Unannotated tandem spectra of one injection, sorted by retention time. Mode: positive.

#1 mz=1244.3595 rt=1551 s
  Masse 328.282, Int. 5
  Masse 961.275, Int. 5
  Masse 982.047, Int. 5
  Masse 1102.808, Int. 15
  Masse 1113.398, Int. 9
  Masse 1114.363, Int. 5
  Masse 1157.251, Int. 6
  Masse 1185.093, Int. 5
  Masse 1187.178, Int. 17
  Masse 1203.020, Int. 5
  Masse 1209.229, Int. 18
  Masse 1210.122, Int. 8
  Masse 1213.993, Int. 7
  Masse 1215.021, Int. 8
  Masse 1226.998, Int. 100
  Masse 1228.086, Int. 51
  Masse 1231.100, Int. 5
  Masse 1236.899, Int. 18

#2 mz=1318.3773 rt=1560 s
  Masse 812.549, Int. 15
  Masse 949.943, Int. 19
  Masse 993.809, Int. 57
  Masse 1037.493, Int. 19
  Masse 1202.817, Int. 25
  Masse 1211.647, Int. 23
  Masse 1233.971, Int. 45
  Masse 1258.992, Int. 60
  Masse 1260.243, Int. 40
  Masse 1261.469, Int. 20
  Masse 1267.593, Int. 15
  Masse 1273.599, Int. 21
  Masse 1278.777, Int. 28
  Masse 1280.815, Int. 36
  Masse 1283.053, Int. 14
  Masse 1290.579, Int. 25
  Masse 1300.751, Int. 29
  Masse 1301.809, Int. 100

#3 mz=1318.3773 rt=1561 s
  Masse 329.024, Int. 30
  Masse 1012.594, Int. 17
  Masse 1113.784, Int. 16
  Masse 1166.063, Int. 21
  Masse 1194.017, Int. 37
  Masse 1220.522, Int. 66
  Masse 1258.080, Int. 50
  Masse 1262.030, Int. 24
  Masse 1265.900, Int. 31
  Masse 1269.948, Int. 19
  Masse 1273.718, Int. 33
  Masse 1275.680, Int. 28
  Masse 1286.318, Int. 27
  Masse 1288.237, Int. 41
  Masse 1300.119, Int. 100
  Masse 1301.120, Int. 50
  Masse 1306.242, Int. 33
  Masse 1316.118, Int. 23

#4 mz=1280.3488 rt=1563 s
  Masse 281.113, Int. 52
  Masse 283.072, Int. 26
  Masse 325.096, Int. 16
  Masse 341.075, Int. 37
  Masse 342.003, Int. 19
  Masse 342.927, Int. 27
  Masse 355.057, Int. 100
  Masse 356.007, Int. 65
  Masse 357.091, Int. 81
  Masse 429.035, Int. 62
  Masse 430.093, Int. 71
  Masse 431.051, Int. 74
  Masse 432.030, Int. 24
  Masse 503.094, Int. 33
  Masse 504.088, Int. 55
  Masse 505.172, Int. 37
  Masse 506.101, Int. 17
  Masse 1263.048, Int. 18

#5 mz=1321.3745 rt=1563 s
  Masse 695.783, Int. 8
  Masse 718.457, Int. 19
  Masse 974.316, Int. 18
  Masse 1027.656, Int. 8
  Masse 1058.575, Int. 16
  Masse 1069.984, Int. 16
  Masse 1262.133, Int. 22
  Masse 1262.964, Int. 12
  Masse 1264.936, Int. 10
  Masse 1265.876, Int. 39
  Masse 1266.743, Int. 12
  Masse 1268.087, Int. 30
  Masse 1269.024, Int. 21
  Masse 1279.384, Int. 12
  Masse 1281.814, Int. 8
  Masse 1285.216, Int. 21
  Masse 1302.065, Int. 29
  Masse 1303.603, Int. 100

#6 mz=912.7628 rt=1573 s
  Masse 599.593, Int. 3
  Masse 601.543, Int. 100
  Masse 603.552, Int. 16
  Masse 613.485, Int. 6
  Masse 615.535, Int. 3
  Masse 877.747, Int. 9
  Masse 895.736, Int. 73

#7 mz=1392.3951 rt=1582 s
  Masse 951.781, Int. 16
  Masse 966.564, Int. 10
  Masse 1108.147, Int. 13
  Masse 1242.994, Int. 21
  Masse 1259.650, Int. 11
  Masse 1296.990, Int. 30
  Masse 1302.944, Int. 29
  Masse 1327.045, Int. 67
  Masse 1332.047, Int. 57
  Masse 1333.217, Int. 28
  Masse 1334.073, Int. 18
  Masse 1334.891, Int. 13
  Masse 1337.394, Int. 20
  Masse 1348.490, Int. 19
  Masse 1350.055, Int. 9
  Masse 1356.262, Int. 13
  Masse 1374.090, Int. 37
  Masse 1375.065, Int. 100

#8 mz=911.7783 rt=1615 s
  Masse 910.662, Int. 100
  Masse 910.938, Int. 1
  Masse 911.033, Int. 1
  Masse 911.194, Int. 1
  Masse 911.275, Int. 1
  Masse 911.346, Int. 1
  Masse 911.663, Int. 77

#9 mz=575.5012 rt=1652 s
  Masse 123.083, Int. 10
  Masse 135.115, Int. 16
  Masse 137.140, Int. 9
  Masse 149.134, Int. 15
  Masse 163.156, Int. 17
  Masse 175.154, Int. 10
  Masse 177.180, Int. 8
  Masse 237.238, Int. 24
  Masse 239.238, Int. 34
  Masse 245.235, Int. 27
  Masse 263.253, Int. 71
  Masse 265.249, Int. 30
  Masse 301.242, Int. 8
  Masse 311.288, Int. 8
  Masse 313.309, Int. 45
  Masse 319.292, Int. 100
  Masse 339.289, Int. 14
  Masse 501.470, Int. 25

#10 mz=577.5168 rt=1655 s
  Masse 123.132, Int. 5
  Masse 135.136, Int. 8
  Masse 137.149, Int. 6
  Masse 149.163, Int. 6
  Masse 163.186, Int. 5
  Masse 239.258, Int. 30
  Masse 240.238, Int. 5
  Masse 247.265, Int. 12
  Masse 263.251, Int. 9
  Masse 264.267, Int. 9
  Masse 265.261, Int. 56
  Masse 313.278, Int. 14
  Masse 319.276, Int. 11
  Masse 320.271, Int. 15
  Masse 321.274, Int. 11
  Masse 502.479, Int. 5
  Masse 503.498, Int. 7
  Masse 577.525, Int. 100

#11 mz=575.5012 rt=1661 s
  Masse 137.095, Int. 7
  Masse 149.113, Int. 11
  Masse 161.106, Int. 6
  Masse 163.142, Int. 10
  Masse 175.136, Int. 9
  Masse 177.173, Int. 6
  Masse 237.236, Int. 8
  Masse 239.195, Int. 27
  Masse 245.232, Int. 23
  Masse 263.218, Int. 50
  Masse 265.236, Int. 7
  Masse 301.218, Int. 7
  Masse 313.265, Int. 55
  Masse 319.252, Int. 74
  Masse 335.269, Int. 6
  Masse 339.309, Int. 19
  Masse 501.494, Int. 17
  Masse 575.507, Int. 100

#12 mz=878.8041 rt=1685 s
  Masse 575.709, Int. 6
  Masse 576.746, Int. 15
  Masse 577.798, Int. 59
  Masse 578.640, Int. 100
  Masse 579.542, Int. 56
  Masse 580.555, Int. 16
  Masse 581.558, Int. 6
  Masse 603.669, Int. 26
  Masse 604.631, Int. 79
  Masse 605.568, Int. 35
  Masse 606.551, Int. 3
  Masse 860.848, Int. 15
  Masse 861.876, Int. 14

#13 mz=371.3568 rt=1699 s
  Masse 162.197, Int. 33
  Masse 175.226, Int. 28
  Masse 190.225, Int. 33
  Masse 203.208, Int. 29
  Masse 204.220, Int. 36
  Masse 215.221, Int. 31
  Masse 216.217, Int. 44
  Masse 230.214, Int. 34
  Masse 234.240, Int. 39
  Masse 243.262, Int. 52
  Masse 244.224, Int. 100
  Masse 257.266, Int. 28
  Masse 258.244, Int. 64
  Masse 259.277, Int. 33
  Masse 260.258, Int. 70
  Masse 274.265, Int. 57
  Masse 288.269, Int. 63
  Masse 314.272, Int. 29

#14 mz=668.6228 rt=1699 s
  Masse 369.320, Int. 38
  Masse 370.337, Int. 100
  Masse 371.422, Int. 65
  Masse 402.408, Int. 2
  Masse 650.559, Int. 4
  Masse 651.736, Int. 10

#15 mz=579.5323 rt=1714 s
  Masse 123.085, Int. 5
  Masse 135.124, Int. 2
  Masse 137.115, Int. 6
  Masse 151.151, Int. 4
  Masse 165.163, Int. 4
  Masse 221.209, Int. 4
  Masse 239.216, Int. 33
  Masse 240.213, Int. 6
  Masse 247.286, Int. 3
  Masse 248.266, Int. 3
  Masse 249.254, Int. 5
  Masse 265.250, Int. 12
  Masse 266.251, Int. 12
  Masse 267.229, Int. 20
  Masse 314.260, Int. 2
  Masse 322.269, Int. 2
  Masse 504.464, Int. 2
  Masse 579.525, Int. 100

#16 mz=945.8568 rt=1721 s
  Masse 576.635, Int. 10
  Masse 603.571, Int. 20
  Masse 604.666, Int. 14
  Masse 617.682, Int. 10
  Masse 632.735, Int. 11
  Masse 645.624, Int. 50
  Masse 646.619, Int. 39
  Masse 647.670, Int. 11
  Masse 657.704, Int. 10
  Masse 658.596, Int. 11
  Masse 884.876, Int. 43
  Masse 885.826, Int. 45
  Masse 886.926, Int. 13
  Masse 909.998, Int. 9
  Masse 926.913, Int. 27
  Masse 927.873, Int. 53
  Masse 928.975, Int. 36
  Masse 945.849, Int. 100

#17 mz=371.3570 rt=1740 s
  Masse 203.239, Int. 31
  Masse 204.227, Int. 37
  Masse 215.235, Int. 31
  Masse 216.230, Int. 45
  Masse 220.234, Int. 25
  Masse 230.225, Int. 35
  Masse 233.242, Int. 26
  Masse 234.257, Int. 42
  Masse 243.272, Int. 53
  Masse 244.223, Int. 100
  Masse 248.291, Int. 26
  Masse 257.271, Int. 27
  Masse 258.245, Int. 64
  Masse 259.255, Int. 33
  Masse 260.250, Int. 70
  Masse 274.248, Int. 60
  Masse 288.248, Int. 65
  Masse 314.293, Int. 27

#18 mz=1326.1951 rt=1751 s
  Masse 947.693, Int. 20
  Masse 964.014, Int. 24
  Masse 1069.757, Int. 24
  Masse 1084.971, Int. 18
  Masse 1186.155, Int. 22
  Masse 1232.787, Int. 32
  Masse 1251.301, Int. 17
  Masse 1264.260, Int. 17
  Masse 1266.114, Int. 21
  Masse 1267.532, Int. 24
  Masse 1274.851, Int. 33
  Masse 1280.128, Int. 24
  Masse 1289.532, Int. 30
  Masse 1294.969, Int. 20
  Masse 1296.013, Int. 100
  Masse 1296.896, Int. 18
  Masse 1307.956, Int. 92
  Masse 1316.570, Int. 18

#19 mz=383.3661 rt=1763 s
  Masse 95.085, Int. 7
  Masse 109.101, Int. 9
  Masse 123.117, Int. 5
  Masse 135.117, Int. 13
  Masse 147.117, Int. 18
  Masse 149.132, Int. 9
  Masse 161.133, Int. 20
  Masse 163.148, Int. 7
  Masse 175.148, Int. 10
  Masse 189.164, Int. 7
  Masse 203.180, Int. 7
  Masse 215.180, Int. 7
  Masse 229.195, Int. 4
  Masse 243.211, Int. 7
  Masse 247.242, Int. 4
  Masse 257.226, Int. 7
  Masse 273.258, Int. 6
  Masse 383.364, Int. 100

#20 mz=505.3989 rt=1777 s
  Masse 313.312, Int. 10
  Masse 361.984, Int. 9
  Masse 363.933, Int. 10
  Masse 387.061, Int. 18
  Masse 389.010, Int. 19
  Masse 393.039, Int. 9
  Masse 420.046, Int. 11
  Masse 421.001, Int. 20
  Masse 423.167, Int. 10
  Masse 445.188, Int. 32
  Masse 447.025, Int. 63
  Masse 448.008, Int. 17
  Masse 463.124, Int. 14
  Masse 477.793, Int. 10
  Masse 487.437, Int. 76
  Masse 488.410, Int. 18
  Masse 489.202, Int. 11
  Masse 497.174, Int. 100

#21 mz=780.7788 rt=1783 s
  Masse 311.282, Int. 11
  Masse 325.285, Int. 6
  Masse 339.314, Int. 46
  Masse 353.349, Int. 15
  Masse 367.367, Int. 57
  Masse 381.435, Int. 9
  Masse 395.428, Int. 60
  Masse 409.435, Int. 10
  Masse 423.434, Int. 75
  Masse 437.447, Int. 14
  Masse 451.436, Int. 100
  Masse 465.490, Int. 20
  Masse 479.503, Int. 73
  Masse 493.495, Int. 13
  Masse 507.509, Int. 22
  Masse 721.551, Int. 5
  Masse 762.604, Int. 4
  Masse 763.659, Int. 7

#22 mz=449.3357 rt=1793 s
  Masse 85.088, Int. 40
  Masse 100.074, Int. 22
  Masse 141.128, Int. 80
  Masse 142.183, Int. 69
  Masse 143.156, Int. 17
  Masse 149.071, Int. 10
  Masse 289.360, Int. 39
  Masse 290.164, Int. 91
  Masse 291.217, Int. 100
  Masse 308.279, Int. 34
  Masse 309.244, Int. 33
  Masse 367.110, Int. 8
  Masse 380.810, Int. 9
  Masse 389.296, Int. 15
  Masse 391.125, Int. 22
  Masse 393.135, Int. 23
  Masse 431.055, Int. 28
  Masse 432.182, Int. 10

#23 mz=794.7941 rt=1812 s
  Masse 297.243, Int. 10
  Masse 311.306, Int. 7
  Masse 325.284, Int. 43
  Masse 339.317, Int. 18
  Masse 353.308, Int. 72
  Masse 367.328, Int. 13
  Masse 381.311, Int. 33
  Masse 395.472, Int. 12
  Masse 409.408, Int. 24
  Masse 423.429, Int. 23
  Masse 437.474, Int. 17
  Masse 451.396, Int. 52
  Masse 465.466, Int. 20
  Masse 479.463, Int. 100
  Masse 493.478, Int. 26
  Masse 507.472, Int. 70
  Masse 521.547, Int. 15
  Masse 535.532, Int. 21

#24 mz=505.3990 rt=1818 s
  Masse 253.100, Int. 17
  Masse 283.039, Int. 10
  Masse 364.895, Int. 9
  Masse 385.134, Int. 10
  Masse 417.260, Int. 10
  Masse 420.189, Int. 13
  Masse 421.067, Int. 19
  Masse 437.067, Int. 12
  Masse 445.474, Int. 26
  Masse 446.361, Int. 17
  Masse 447.266, Int. 38
  Masse 448.229, Int. 10
  Masse 469.128, Int. 11
  Masse 486.836, Int. 20
  Masse 487.546, Int. 34
  Masse 488.299, Int. 24
  Masse 496.899, Int. 100
  Masse 497.542, Int. 14

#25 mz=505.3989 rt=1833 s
  Masse 317.221, Int. 13
  Masse 329.201, Int. 12
  Masse 343.090, Int. 13
  Masse 386.931, Int. 17
  Masse 420.216, Int. 26
  Masse 421.134, Int. 11
  Masse 437.116, Int. 19
  Masse 443.043, Int. 13
  Masse 445.125, Int. 68
  Masse 446.118, Int. 19
  Masse 447.175, Int. 46
  Masse 447.934, Int. 14
  Masse 460.929, Int. 11
  Masse 464.076, Int. 16
  Masse 486.667, Int. 15
  Masse 487.426, Int. 66
  Masse 488.337, Int. 44
  Masse 497.082, Int. 100

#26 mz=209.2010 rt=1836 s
  Masse 139.176, Int. 28
  Masse 149.016, Int. 100
  Masse 167.038, Int. 57
  Masse 182.226, Int. 27
  Masse 191.008, Int. 90

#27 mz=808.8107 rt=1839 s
  Masse 311.261, Int. 8
  Masse 325.365, Int. 7
  Masse 339.421, Int. 39
  Masse 353.302, Int. 15
  Masse 367.322, Int. 59
  Masse 381.451, Int. 9
  Masse 395.396, Int. 34
  Masse 423.397, Int. 68
  Masse 451.414, Int. 70
  Masse 465.509, Int. 15
  Masse 479.496, Int. 100
  Masse 493.500, Int. 29
  Masse 507.482, Int. 72
  Masse 521.564, Int. 13
  Masse 535.541, Int. 20
  Masse 749.592, Int. 7
  Masse 790.492, Int. 7
  Masse 791.640, Int. 12

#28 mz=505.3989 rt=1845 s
  Masse 253.116, Int. 13
  Masse 387.455, Int. 14
  Masse 389.025, Int. 20
  Masse 390.045, Int. 10
  Masse 419.125, Int. 20
  Masse 420.029, Int. 13
  Masse 420.927, Int. 18
  Masse 423.301, Int. 13
  Masse 445.334, Int. 40
  Masse 446.410, Int. 15
  Masse 447.224, Int. 41
  Masse 447.959, Int. 21
  Masse 470.226, Int. 11
  Masse 486.804, Int. 12
  Masse 487.515, Int. 46
  Masse 488.508, Int. 27
  Masse 496.839, Int. 100
  Masse 497.468, Int. 26

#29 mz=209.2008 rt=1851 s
  Masse 139.152, Int. 23
  Masse 149.015, Int. 100
  Masse 167.049, Int. 55
  Masse 182.168, Int. 23
  Masse 191.045, Int. 91

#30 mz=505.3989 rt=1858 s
  Masse 385.818, Int. 7
  Masse 387.021, Int. 11
  Masse 388.175, Int. 6
  Masse 389.031, Int. 8
  Masse 420.999, Int. 7
  Masse 422.806, Int. 9
  Masse 436.835, Int. 10
  Masse 445.318, Int. 34
  Masse 446.244, Int. 10
  Masse 447.030, Int. 34
  Masse 447.800, Int. 11
  Masse 459.494, Int. 6
  Masse 463.052, Int. 5
  Masse 469.367, Int. 6
  Masse 486.757, Int. 8
  Masse 487.595, Int. 45
  Masse 488.443, Int. 10
  Masse 497.068, Int. 100

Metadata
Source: Homo sapiens
Sample: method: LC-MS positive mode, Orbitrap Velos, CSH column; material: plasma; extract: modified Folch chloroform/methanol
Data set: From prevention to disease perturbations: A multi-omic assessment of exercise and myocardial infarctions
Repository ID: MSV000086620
